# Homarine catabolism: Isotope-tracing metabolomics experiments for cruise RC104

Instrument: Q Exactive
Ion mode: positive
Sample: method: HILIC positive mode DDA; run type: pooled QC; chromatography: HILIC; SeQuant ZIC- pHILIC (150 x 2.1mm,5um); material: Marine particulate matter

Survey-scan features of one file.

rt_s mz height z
555 129.1387 7.7e3 -
555 169.0607 7.5e3 -
557 198.1237 3.3e4 -
557 225.0205 2.1e4 -
557 204.9643 1.7e4 -
557 182.0775 1.3e4 -
557 347.8862 1.3e4 -
557 332.9237 1.0e4 -
557 314.0008 1.0e4 -
557 193.1335 1.0e4 -
557 144.0655 1.0e4 -
557 520.3549 8.1e3 -
557 201.0389 8.0e3 -
557 436.3419 7.8e3 -
558 165.0639 3.3e4 -
558 239.0212 2.1e4 -
558 167.0494 2.1e4 -
558 184.0443 2.0e4 -
558 288.2027 1.5e4 -
558 68.0502 1.1e4 -
558 201.1961 7.8e3 -
558 83.0381 7.6e3 -
559 158.1651 3.1e4 -
559 199.0413 2.1e4 -
559 143.0107 1.9e4 -
559 269.0103 1.4e4 -
559 135.1016 1.1e4 -
559 143.0550 1.1e4 -
559 241.0187 8.6e3 -
559 96.0448 8.2e3 -
559 536.1649 7.7e3 -
561 110.0841 1.6e4 -
561 224.0949 9.9e3 -
561 101.9846 7.9e3 -
562 100.0247 4.9e4 -
562 156.0786 2.9e4 -
562 244.9441 1.3e4 -
562 215.0887 1.2e4 -
562 168.0599 1.1e4 -
562 131.0815 1.1e4 -
563 109.0763 2.8e4 -
563 161.0960 1.9e4 -
563 117.1137 1.0e4 -
563 101.0255 9.6e3 -
563 102.0223 9.2e3 -
563 140.0042 8.5e3 -
563 118.0351 8.5e3 -
563 155.1177 8.0e3 -
565 182.0236 4.6e4 -
565 125.0197 1.7e4 -
565 116.0021 1.6e4 -
565 242.2225 1.4e4 -
565 120.0657 9.5e3 -
565 196.0638 7.7e3 -
566 167.0469 5.1e4 -
566 198.9969 2.0e4 -
566 223.0964 1.5e4 -
566 84.0119 1.4e4 -
566 134.0964 8.8e3 -
566 113.0712 8.0e3 -
568 196.0967 2.0e4 -
568 259.0327 1.5e4 -
568 153.0901 1.4e4 -
568 160.1332 1.2e4 -
568 244.9121 1.1e4 -
568 355.3679 8.6e3 -
569 93.0452 2.7e4 -
569 220.0929 1.4e4 -
569 145.0971 1.4e4 -
569 200.0682 8.4e3 -
571 237.9589 2.4e4 -
571 176.1281 2.1e4 -
571 140.0535 1.8e4 -
571 80.9484 9.8e3 -
571 303.9363 8.1e3 -
572 117.0678 4.6e4 -
572 239.9567 3.5e4 -
572 192.1229 1.9e4 -
572 260.9904 1.1e4 -
572 89.0795 1.1e4 -
572 258.9926 7.5e3 -
573 122.0845 4.6e4 -
573 121.0875 2.2e4 -
573 215.0430 1.6e4 -
573 241.9540 1.2e4 -
573 200.9942 1.1e4 -
573 213.0944 1.1e4 -
573 335.8764 8.2e3 -
575 263.1600 1.0e4 -
575 270.1479 9.0e3 -
575 89.0602 8.4e3 -
575 800.9658 8.3e3 -
576 198.9303 1.2e4 -
576 114.0552 1.2e4 -
577 284.0987 3.7e4 1
577 156.1018 2.1e4 -
577 263.9099 9.8e3 -
579 146.0923 1.9e4 -
579 186.1124 1.2e4 -
579 315.1547 1.2e4 -
579 251.9332 9.6e3 -
579 227.9333 9.3e3 -
580 95.0495 2.1e4 -
580 215.0886 1.2e4 -
580 257.9894 1.1e4 -
582 160.0177 1.2e4 -
582 236.0738 7.5e3 -
583 252.1440 1.8e4 -
583 133.0986 1.7e4 -
583 143.0676 1.5e4 -
584 116.9847 1.3e4 -
586 303.1547 3.1e4 -
586 184.1331 1.0e4 -
586 333.8790 9.8e3 -
586 101.0794 7.5e3 -
587 152.0738 1.3e4 -
587 117.9547 9.2e3 -
587 186.1852 8.2e3 -
587 301.9059 7.6e3 -
589 182.0940 2.8e4 -
589 95.0494 2.3e4 -
589 200.9621 1.6e4 -
590 135.0845 1.9e4 -
590 575.0332 1.1e4 -
592 215.0884 1.6e4 -
592 259.9866 1.2e4 -
592 172.1331 1.2e4 -
592 86.0969 1.1e4 -
592 217.1069 1.1e4 -
592 247.1005 9.6e3 -
594 144.0784 3.5e4 -
594 470.3696 1.4e4 -
594 180.0729 1.2e4 -
594 173.9914 9.4e3 -
595 132.4956 3.0e4 -
595 114.9867 1.3e4 -
595 212.0201 9.7e3 -
595 737.0377 9.4e3 -
596 140.0106 2.4e4 -
596 763.0071 1.9e4 -
596 151.0422 1.7e4 -
596 291.9330 1.0e4 -
596 313.1431 1.0e4 -
596 216.0936 8.8e3 -
596 223.9542 7.9e3 -
598 245.1858 4.1e4 -
598 172.0368 4.1e4 -
598 753.0218 2.9e4 -
598 165.0545 2.4e4 -
598 84.0579 2.1e4 -
598 171.9943 1.1e4 -
598 381.9996 1.0e4 -
598 144.0042 9.9e3 -
598 192.1746 8.1e3 -
598 195.1217 7.6e3 -
599 173.0920 4.8e4 -
599 136.0755 2.9e4 -
599 91.0547 1.6e4 -
599 132.1819 1.6e4 -
599 203.0432 1.3e4 -
599 293.9300 1.3e4 -
599 240.0232 1.3e4 -
599 202.0406 1.3e4 -
599 261.1442 1.1e4 -
601 761.0101 4.2e4 -
601 131.7100 3.2e4 -
601 293.9235 1.4e4 -
601 212.0739 1.2e4 -
601 168.1091 1.2e4 -
601 188.0917 9.7e3 -
602 110.0715 1.2e4 -
602 65.0267 9.9e3 -
602 89.0714 9.4e3 -
603 135.1011 1.3e4 -
603 184.9673 1.2e4 -
604 576.0316 1.7e4 -
604 185.9871 1.3e4 -
605 716.0248 4.4e4 -
605 133.0990 4.0e4 -
605 190.1437 3.8e4 -
605 60.0581 3.1e4 -
605 148.0966 3.1e4 -
605 735.0409 1.2e4 -
607 115.0602 2.0e4 -
607 99.0557 1.7e4 -
607 301.9059 1.5e4 -
607 711.5681 1.3e4 -
608 135.1932 2.7e4 -
608 259.9865 1.2e4 -
608 743.0950 1.1e4 -
609 720.0186 4.4e4 -
609 134.9010 3.7e4 -
609 139.0499 1.5e4 -
609 383.9968 1.4e4 -
611 95.5459 3.5e4 -
611 174.1124 2.9e4 -
611 73.0290 2.8e4 -
611 88.0220 2.6e4 -
611 107.0706 2.4e4 -
611 394.0481 1.9e4 -
